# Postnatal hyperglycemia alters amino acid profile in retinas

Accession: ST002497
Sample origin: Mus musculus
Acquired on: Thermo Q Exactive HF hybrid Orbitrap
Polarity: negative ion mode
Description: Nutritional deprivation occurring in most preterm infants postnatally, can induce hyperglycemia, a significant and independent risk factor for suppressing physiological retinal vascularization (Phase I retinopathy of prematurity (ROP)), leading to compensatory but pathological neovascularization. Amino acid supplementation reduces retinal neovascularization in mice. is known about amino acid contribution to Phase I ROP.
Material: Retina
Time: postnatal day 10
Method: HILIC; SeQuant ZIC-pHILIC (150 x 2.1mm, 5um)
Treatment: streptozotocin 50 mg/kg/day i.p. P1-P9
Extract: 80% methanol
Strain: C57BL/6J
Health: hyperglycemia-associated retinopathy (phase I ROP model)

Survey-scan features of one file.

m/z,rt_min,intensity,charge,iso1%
212.093,3.90,5.5e4,-,-
191.093,3.90,5.3e4,-,-
228.088,3.90,5.2e4,-,-
243.099,3.90,4.9e4,-,-
164.082,3.90,4.9e4,-,-
185.082,3.90,4.8e4,-,-
173.046,3.90,4.6e4,-,-
211.073,3.90,4.6e4,-,-
119.060,3.90,4.5e4,-,-
229.084,3.90,4.4e4,-,-
230.104,3.90,4.2e4,-,-
239.104,3.90,3.9e4,-,-
93.008,3.90,3.8e4,-,-
252.100,3.90,3.8e4,-,-
188.093,3.90,3.7e4,-,-
203.092,3.90,3.5e4,-,-
99.019,3.90,3.1e4,-,-
217.084,3.90,3.0e4,-,-
119.035,3.90,2.8e4,-,-
146.046,3.90,2.7e4,-,-
242.104,3.90,2.6e4,-,-
169.051,3.90,2.5e4,-,-
147.030,3.90,2.5e4,-,-
134.054,3.90,2.3e4,-,-
89.013,3.90,2.2e4,-,-
179.093,3.90,2.2e4,-,-
123.030,3.90,2.1e4,-,-
179.056,3.90,2.1e4,-,-
214.109,3.90,2.0e4,-,-
215.093,3.90,2.0e4,-,-
117.045,3.90,2.0e4,-,-
121.059,3.90,1.8e4,-,-
218.068,3.90,1.8e4,-,-
98.024,3.92,7.1e4,-,-
188.985,3.97,5.5e4,-,-
81.045,4.01,1.5e5,-,-
106.020,4.01,6.9e4,-,-
86.024,4.01,4.7e4,-,-
209.045,4.01,3.0e4,-,-
359.078,4.01,2.3e4,-,-
107.015,4.01,2.3e4,-,-
204.088,4.04,5.7e4,-,-
98.948,4.04,4.6e4,-,-
183.067,4.04,4.0e4,-,-
201.089,4.04,3.6e4,-,-
135.049,4.04,2.7e4,-,-
176.057,4.04,2.7e4,-,-
143.035,4.04,2.1e4,-,-
119.035,4.04,2.0e4,-,-
172.070,4.04,1.9e4,-,-
240.100,4.04,1.9e4,-,-
134.035,4.06,1.7e5,-,-
147.066,4.06,1.7e5,1,8
172.062,4.06,1.3e5,-,-
149.046,4.06,1.3e5,-,-
111.055,4.06,1.2e5,-,-
95.024,4.06,1.1e5,-,-
90.009,4.06,9.5e4,-,-
202.073,4.06,9.2e4,-,-
162.077,4.06,8.6e4,-,-
144.056,4.06,8.6e4,-,-
216.088,4.06,8.4e4,1,10
165.077,4.06,7.3e4,-,-
96.056,4.06,6.7e4,-,-
160.062,4.06,6.6e4,-,-
174.077,4.06,6.5e4,-,-
210.078,4.06,6.4e4,-,-
187.062,4.06,5.1e4,-,-
160.051,4.06,5.0e4,-,-
148.062,4.06,4.6e4,-,-
135.055,4.06,4.3e4,-,-
137.046,4.06,3.8e4,-,-
152.038,4.06,3.5e4,-,-
196.866,4.06,3.5e4,-,-
203.092,4.06,3.3e4,-,-
174.066,4.06,3.3e4,-,-
158.071,4.06,3.2e4,-,-
255.100,4.06,3.1e4,-,-
164.057,4.06,3.0e4,-,-
189.088,4.06,2.9e4,-,-
123.066,4.06,2.7e4,-,-
205.072,4.06,2.2e4,-,-
142.040,4.06,2.1e4,-,-
178.061,4.06,2.1e4,-,-
138.030,4.06,1.9e4,-,-
179.057,4.06,1.8e4,-,-
108.019,4.08,1.3e5,-,-
134.071,4.08,9.3e4,-,-
97.040,4.08,8.5e4,-,-
127.050,4.08,7.1e4,-,-
108.055,4.08,7.0e4,1,12
227.104,4.08,3.2e4,-,-
105.935,4.11,1.4e5,-,-
116.933,4.13,1.2e5,-,-
154.997,4.13,5.4e4,-,-
132.867,4.13,3.5e4,-,-
180.015,4.13,3.1e4,-,-
203.834,4.13,1.9e4,-,-
296.082,4.15,1.0e5,-,-
191.057,4.15,5.4e4,-,-
